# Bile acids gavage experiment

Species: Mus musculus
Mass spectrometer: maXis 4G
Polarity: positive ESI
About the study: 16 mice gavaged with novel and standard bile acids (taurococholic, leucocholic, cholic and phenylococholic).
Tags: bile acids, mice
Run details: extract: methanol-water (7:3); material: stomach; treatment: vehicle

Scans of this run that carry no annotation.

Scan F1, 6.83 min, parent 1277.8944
small peaks: 984.6812 / 981.4891 / 544.3344 / 504.3355 / 482.3419 / 481.3522 / 105.1121
mid-size peaks: 983.6808 / 982.6638 / 503.3231 / 502.3209 / 480.3409 / 104.1077
big peaks: 981.6620

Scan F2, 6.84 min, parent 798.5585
small peaks: 445.2668
mid-size peaks: 504.3377 / 503.3272 / 444.2511 / 443.2495 / 104.1080
big peaks: 502.3242

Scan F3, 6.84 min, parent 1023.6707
small peaks: 548.3666 / 546.3380 / 523.3495 / 518.3173
mid-size peaks: 1023.6637 / 545.3361 / 522.3510 / 504.3356 / 503.3269 / 485.2629 / 480.3409 / 104.1076
big peaks: 544.3330 / 502.3225

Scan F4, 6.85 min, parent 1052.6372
small peaks: 544.3294 / 522.3576 / 502.3283 / 482.3577 / 184.0742 / 104.1080
mid-size peaks: 572.3685 / 481.3445
big peaks: 480.3412

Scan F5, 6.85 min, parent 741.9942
small peaks: 620.2634 / 529.2795 / 508.3712 / 481.3499 / 464.3181 / 445.2684 / 443.2567 / 129.1054
mid-size peaks: 504.3345 / 503.3268 / 480.3431 / 104.1064
big peaks: 502.3266

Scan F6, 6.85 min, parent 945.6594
small peaks: 502.3212 / 483.3582 / 438.2923 / 104.1077
mid-size peaks: 482.3526 / 481.3457
big peaks: 480.3414

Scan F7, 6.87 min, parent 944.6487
small peaks: 104.1077
mid-size peaks: 482.3544 / 481.3457
big peaks: 480.3417

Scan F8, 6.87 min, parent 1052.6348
small peaks: 573.3817 / 545.3385 / 530.3486 / 522.3602 / 503.3243 / 482.3532 / 480.2695 / 464.3150 / 104.1074
mid-size peaks: 572.3705 / 544.3306 / 502.3179 / 481.3509
big peaks: 480.3433

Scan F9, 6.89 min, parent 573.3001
small peaks: 317.0559 / 315.2808 / 261.0331 / 239.2388 / 185.0750 / 173.0215 / 105.1115 / 98.9840 / 95.0866
mid-size peaks: 314.2742 / 184.0715 / 155.0098 / 104.1085
big peaks: 313.2712

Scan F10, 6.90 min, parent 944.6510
small peaks: 508.3738 / 502.3257 / 486.2902 / 104.1071
mid-size peaks: 482.3539 / 481.3432
big peaks: 480.3409

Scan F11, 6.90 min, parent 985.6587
small peaks: 532.3336 / 504.3464 / 464.3040 / 184.0729
mid-size peaks: 523.3523 / 510.3561 / 509.3770 / 508.3724 / 503.3226 / 502.3258 / 481.3474 / 104.1082
big peaks: 522.3535 / 480.3430

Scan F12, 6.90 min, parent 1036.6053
small peaks: 572.3612 / 570.3502 / 533.3459 / 510.3548 / 508.3785 / 502.3267 / 466.3123 / 446.2993 / 310.3072 / 104.1071
mid-size peaks: 532.3339 / 530.3533 / 465.3149
big peaks: 464.3125

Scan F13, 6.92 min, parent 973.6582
small peaks: 512.3597 / 511.3031 / 509.3835 / 507.3623 / 502.3299 / 480.3351
mid-size peaks: 511.3609 / 508.3762 / 506.3636 / 464.3133 / 424.3377 / 184.0739 / 104.1067
big peaks: 510.3551

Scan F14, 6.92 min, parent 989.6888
small peaks: 570.3467 / 530.3566 / 511.3621 / 506.3555 / 502.3324
mid-size peaks: 548.3737 / 532.3348 / 522.3542 / 510.3539 / 508.3609 / 482.3607 / 481.3468 / 104.1086
big peaks: 480.3438

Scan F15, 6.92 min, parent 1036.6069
small peaks: 571.3613 / 548.3712 / 511.3531 / 510.3607 / 466.3225 / 446.3004
mid-size peaks: 570.3467 / 532.3347 / 530.3597 / 528.3367 / 502.3260 / 465.3147 / 104.1083
big peaks: 464.3104

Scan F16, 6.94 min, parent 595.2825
mid-size peaks: 433.2319 / 416.2226 / 415.2212 / 338.2770 / 314.2775 / 284.0244 / 203.0536 / 195.0049 / 184.0746 / 176.9920
big peaks: 595.2753 / 313.2733 / 283.0174 / 265.0079

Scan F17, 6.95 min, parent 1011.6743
small peaks: 549.3564 / 480.3358 / 439.2955
mid-size peaks: 570.3494 / 549.3909 / 532.3345 / 508.3790 / 506.3708 / 504.3371 / 502.3239 / 438.2955 / 184.0731 / 104.1083
big peaks: 548.3735

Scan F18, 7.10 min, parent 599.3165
small peaks: 510.2594 / 265.2503 / 261.0320 / 176.9909 / 165.1675 / 163.1400 / 121.1002 / 104.1112 / 98.9849
mid-size peaks: 340.2898 / 247.2384 / 155.0111
big peaks: 339.2873 / 184.0722

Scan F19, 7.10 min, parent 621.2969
mid-size peaks: 561.2880 / 558.0416 / 477.9802 / 475.9921 / 459.2460 / 395.9774 / 265.0053 / 184.0736 / 176.9933
big peaks: 621.2978 / 540.0120 / 441.2369 / 339.2855 / 283.0190

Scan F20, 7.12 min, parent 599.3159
small peaks: 538.2952 / 335.0701 / 265.0071 / 173.0204 / 135.0039 / 111.1152 / 104.1072 / 98.9871 / 95.0871
mid-size peaks: 340.2920 / 261.0421 / 184.0730 / 155.0095
big peaks: 339.2866

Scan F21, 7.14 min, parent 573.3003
small peaks: 335.0682 / 261.0387 / 257.2436 / 239.2309 / 227.1494 / 185.0777 / 173.0192 / 123.1159 / 98.9877
mid-size peaks: 314.2695 / 155.0097 / 104.1073
big peaks: 313.2701 / 184.0728

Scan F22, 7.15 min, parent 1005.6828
small peaks: 546.3471 / 529.2576 / 527.2789 / 526.3712 / 521.3450 / 504.3055 / 342.3094 / 341.3033 / 185.0795
mid-size peaks: 526.2857 / 525.3730 / 482.3211
big peaks: 524.3681 / 184.0721

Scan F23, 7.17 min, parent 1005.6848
small peaks: 528.2902 / 523.3598 / 522.3490 / 505.3020 / 341.3133 / 185.0743 / 104.1110
mid-size peaks: 527.2876 / 525.3734 / 504.3092 / 482.3273
big peaks: 526.2853 / 524.3709 / 184.0719

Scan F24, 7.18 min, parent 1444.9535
small peaks: 965.6323 / 484.3303 / 480.3436 / 464.3174 / 341.2971
mid-size peaks: 964.6392 / 963.6384 / 483.3248
big peaks: 482.3208

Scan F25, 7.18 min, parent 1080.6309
small peaks: 781.5395 / 596.3483 / 505.3051 / 465.3217 / 421.2704 / 342.2921 / 339.2906 / 313.2743 / 155.0041
mid-size peaks: 504.3043 / 483.3240 / 464.3124 / 341.2997
big peaks: 482.3218

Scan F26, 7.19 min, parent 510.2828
mid-size peaks: 508.2734 / 507.2658 / 368.3249 / 341.3042 / 338.2774 / 327.2830 / 313.2689 / 273.9820 / 263.2324 / 195.0035 / 140.0671 / 104.1077
big peaks: 367.3173 / 337.2728

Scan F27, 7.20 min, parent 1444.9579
small peaks: 547.3556 / 546.3550 / 524.3707 / 480.3358 / 104.1117
mid-size peaks: 964.6509 / 963.6285 / 483.3200
big peaks: 482.3236

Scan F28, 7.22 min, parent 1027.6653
small peaks: 548.3568 / 525.3763 / 487.2723 / 104.1073
mid-size peaks: 547.3541 / 524.3698
big peaks: 546.3504

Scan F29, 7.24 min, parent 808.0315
small peaks: 548.3591 / 524.3643 / 488.2763 / 487.2823 / 184.0744
mid-size peaks: 547.3553 / 104.1077
big peaks: 546.3499

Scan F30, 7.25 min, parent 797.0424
small peaks: 627.4722 / 548.3485 / 526.3706 / 506.3573 / 488.2765 / 184.0725
mid-size peaks: 547.3526 / 525.3706 / 487.2762 / 104.1081
big peaks: 546.3499 / 524.3679
